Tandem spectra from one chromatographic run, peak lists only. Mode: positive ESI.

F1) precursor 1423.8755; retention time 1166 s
678.4685 35
851.8483 39
927.8760 40
928.9906 99
941.6927 37
950.0056 100
989.8409 33
995.8926 31
1025.2052 60
1036.1129 31
1082.6173 32
1111.7914 37
1113.1191 37
1184.1111 33
1207.1764 51
1284.4624 51
1325.2759 36
1339.1273 75
1343.9110 30
1363.0930 53
1405.2365 28
1406.2644 46

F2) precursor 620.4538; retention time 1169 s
146.1447 8
184.1922 5
465.5634 4
466.5646 6
519.5898 8
522.7021 7
533.6003 8
535.5214 18
557.6068 7
560.5916 10
562.5959 17
564.4928 17
565.4413 100
570.7507 5
575.6028 10
576.7105 4
584.5797 6
585.6967 10
588.7298 6
602.5984 74
603.6415 28
609.3069 27

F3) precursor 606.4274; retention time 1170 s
132.1083 7
184.1387 19
265.3288 9
465.5673 7
476.6577 11
492.5393 18
493.5259 88
494.5479 100
495.3936 7
504.6702 6
521.5507 6
527.7729 9
548.5637 16
550.4275 6
551.4029 7
561.5334 13
570.6313 7
574.6224 13
587.6733 17
588.6176 66
589.5836 30
598.2433 6

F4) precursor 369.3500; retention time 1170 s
156.2051 3
183.2256 5
197.2286 16
212.2339 7
213.2195 8
214.1371 4
229.2672 9
247.2778 9
285.1176 5
287.2551 4
291.3359 5
309.3257 59
310.2646 4
311.3512 6
313.3537 19
323.3939 16
327.3246 25
333.3922 13
341.3948 13
351.4061 100
352.3973 27
353.3742 4

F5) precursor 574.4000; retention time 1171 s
100.1122 100
140.1434 4
184.0734 22
363.1723 3
435.3807 3
574.3931 8

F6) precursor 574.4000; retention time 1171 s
184.1000 9
461.5527 4
462.5545 19
475.4537 100
513.5486 4
514.4941 4
517.4452 8
518.4623 4
529.6782 2
555.6307 5
556.6233 9
557.5701 16
558.6767 3

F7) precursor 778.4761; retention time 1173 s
155.8152 3
157.0824 77
229.2084 16
271.2658 96
385.0837 20
403.4670 5
457.4855 5
459.3997 6
499.4040 8
501.5049 3
573.4697 10
613.5447 3
615.5460 6
665.7421 11
666.6940 5
687.6356 7
722.4718 3
728.4910 13
729.5801 100
759.9250 4
760.8044 11
761.8030 5

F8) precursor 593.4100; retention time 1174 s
475.7144 2
480.5851 8
491.5793 3
505.6078 4
519.6295 2
530.5847 2
533.6671 11
534.6624 20
535.5637 100
536.6788 3
537.5270 9
547.7169 3
548.6286 3
549.4849 3
557.5312 5
561.4150 6
574.9258 7
575.6594 28
576.6310 6
581.9672 10
582.7365 3
584.8732 4

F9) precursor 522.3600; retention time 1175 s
184.1526 80
184.8317 14
410.4916 2
420.4344 9
476.5616 39
477.5275 100
478.5069 3
503.7250 5
504.5732 96
505.5343 5

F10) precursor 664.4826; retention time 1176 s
108.0037 3
184.0733 18
243.1813 3
251.1764 3
260.9632 4
343.7070 3
399.0421 3
406.2071 4
439.2010 6
440.2084 10
445.7531 3
490.3888 5
495.2661 33
496.2692 100
528.7720 4
551.3270 21
552.3299 86
562.3543 7
580.3702 13
607.3857 5
608.3948 32
646.4215 4

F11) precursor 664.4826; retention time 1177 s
509.6142 4
519.4794 2
550.5273 4
551.5492 18
552.5132 29
562.6089 3
580.5635 2
601.7134 3
604.4986 3
605.7585 7
606.5872 39
607.6909 15
608.5912 100
609.3517 4
616.7546 3
617.6445 2
632.7181 3
645.8022 4
646.6903 21
647.7224 6
653.4438 4

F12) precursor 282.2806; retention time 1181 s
81.1157 100
121.1221 46
142.1116 97
151.1605 58
155.1687 49
195.1342 51
208.2590 71
209.2331 56
248.1873 76

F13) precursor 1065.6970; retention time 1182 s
519.4596 34
536.6980 14
591.5577 26
605.4152 18
642.1807 20
825.8824 17
866.0323 16
897.0731 24
915.4407 30
917.8656 18
925.7220 13
942.7283 14
971.7240 14
978.0948 14
989.9310 33
994.2699 18
1005.0035 42
1005.8131 82
1007.9299 72
1031.2345 24
1047.9564 100
1048.9333 89

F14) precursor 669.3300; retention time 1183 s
195.0452 100
195.8646 5
487.5644 4
514.6072 4
529.4794 4
556.5950 12
557.6584 17
581.3837 4
595.6765 4
596.6816 12
597.6339 4
609.6256 8
611.6544 4
613.4972 7
621.5777 4
623.6639 4
637.4178 4
650.8318 9
651.6185 14
652.6055 6
653.7120 17
654.7520 9

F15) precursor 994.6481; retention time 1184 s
479.5641 4
481.5454 3
496.5594 9
497.5939 15
498.5223 21
499.5564 12
518.4824 5
519.4303 100
520.4796 77
601.5182 10
602.7715 7
692.3398 3
908.0389 4
931.9482 4
933.7402 3
935.9210 3
937.1736 3
958.9830 5
964.7618 5
976.7531 8
977.7844 4
986.3958 4

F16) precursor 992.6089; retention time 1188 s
104.1071 75
105.1103 8
184.0734 100
185.0770 10
258.1098 3
478.3297 10
479.3324 10
496.3398 62
497.3430 59

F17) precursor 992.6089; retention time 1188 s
478.4636 15
479.4878 11
496.5175 100
497.5017 82
510.5403 6
511.5210 5
518.4436 4
599.6235 33
600.6309 32

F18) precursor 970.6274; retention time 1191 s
464.8483 10
493.4374 8
495.5881 12
496.5126 9
518.5233 9
531.6377 10
643.5119 21
644.7853 20
645.7333 17
719.3763 13
750.7327 8
831.8704 10
858.0397 22
859.0471 23
884.1699 11
905.7380 9
910.9082 11
912.7549 16
935.9185 24
952.8591 100
953.9497 23
955.6381 13

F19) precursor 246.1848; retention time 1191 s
79.8923 3
86.0643 3
119.0905 7
123.1608 7
126.0877 6
134.1628 34
135.1691 17
138.0847 6
148.8684 26
161.0718 27
162.1744 12
163.0182 15
170.2029 4
176.9579 18
189.8728 45
199.0542 4
211.2438 3
229.1962 100
231.2559 3

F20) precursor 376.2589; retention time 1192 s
133.1786 3
149.1541 5
163.1648 4
208.9751 4
235.2805 4
247.3123 5
249.2935 4
250.3072 4
273.2519 5
275.3322 4
287.2284 4
292.3541 13
293.3355 34
302.2992 16
303.3262 6
316.3278 7
319.3282 7
329.3683 7
330.4057 6
340.3596 4
358.3733 100
359.3618 14

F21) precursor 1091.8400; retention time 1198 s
496.3964 5
615.6738 38
616.6399 100
617.7689 75
618.7691 4
993.8795 3
1047.8141 2
1055.9006 62
1056.5913 5
1060.7980 2
1074.9989 4

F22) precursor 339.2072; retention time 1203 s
109.1100 3
123.1078 2
166.1650 3
195.1424 2
217.2252 4
233.2829 2
239.2958 2
255.2834 6
263.2791 5
269.1815 2
281.3507 7
283.2735 11
293.2859 7
297.2987 4
303.3105 10
321.3702 100
322.3857 13

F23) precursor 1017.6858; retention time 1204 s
104.1071 19
184.0734 100
478.3297 4
496.3400 25
522.3557 7

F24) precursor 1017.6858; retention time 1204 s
478.5306 16
496.5591 100
504.5564 12
510.5499 8
522.5467 90
523.3868 2
536.6278 6
625.6731 37
679.7020 5
958.9651 2
999.9950 3

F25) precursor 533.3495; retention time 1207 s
133.1743 6
309.3445 4
391.3870 11
392.4577 100
404.7058 6
414.9403 8
416.2542 7
417.6749 5
421.5083 44
422.6521 8
431.4667 6
435.7733 5
447.5265 6
454.7076 5
470.4691 7
473.5263 12
475.7473 9
477.4132 61
489.6569 5
497.7654 5
515.6216 38
516.8220 22

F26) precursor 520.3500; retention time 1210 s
104.1070 8
307.1085 6
363.1716 100
407.3010 2
419.2340 91
460.2507 4
461.2542 8
475.2971 27

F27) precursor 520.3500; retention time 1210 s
407.4829 3
419.4289 14
460.4914 2
475.4612 100
476.5332 2

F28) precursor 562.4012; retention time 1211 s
407.7185 6
408.4650 16
425.2209 9
475.5618 19
486.5453 11
489.4944 7
499.5588 23
501.8576 10
502.6579 30
503.6079 27
504.6790 8
506.1727 39
515.6735 6
526.7089 13
527.5916 15
530.6422 12
532.6201 7
543.7304 33
544.6420 100
545.6045 34
547.6473 6
550.8473 10

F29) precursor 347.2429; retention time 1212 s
113.1102 3
123.1072 3
149.1403 4
165.0952 4
174.1943 3
179.1783 3
191.2394 4
193.0898 6
207.2489 4
217.1894 2
219.2554 2
221.2255 3
225.1554 6
235.1669 24
263.2576 5
291.2636 100
301.3550 3
305.2986 2
311.3483 3
319.3387 4
329.3574 68
330.3010 7

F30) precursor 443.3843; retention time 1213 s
163.1550 3
191.2117 3
281.3123 3
285.2911 4
299.3091 9
300.2573 7
317.3342 4
321.2578 13
331.3790 7
339.3225 3
341.4068 6
365.4386 3
369.4196 4
370.4048 3
381.4262 6
385.4343 12
386.7155 8
387.3449 33
398.4724 12
407.3893 9
425.4309 100
426.4417 22

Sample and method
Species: Homo sapiens
Mass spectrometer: LTQ Orbitrap Velos
Study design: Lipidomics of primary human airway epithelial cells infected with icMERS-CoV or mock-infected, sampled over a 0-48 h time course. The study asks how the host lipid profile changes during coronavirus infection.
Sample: treatment: icMERS-CoV infection; time: 12 h; method: lipidomics LC-MS/MS positive mode, HSS T3 column, LTQ Orbitrap Velos; material: primary human airway epithelial cells
Title: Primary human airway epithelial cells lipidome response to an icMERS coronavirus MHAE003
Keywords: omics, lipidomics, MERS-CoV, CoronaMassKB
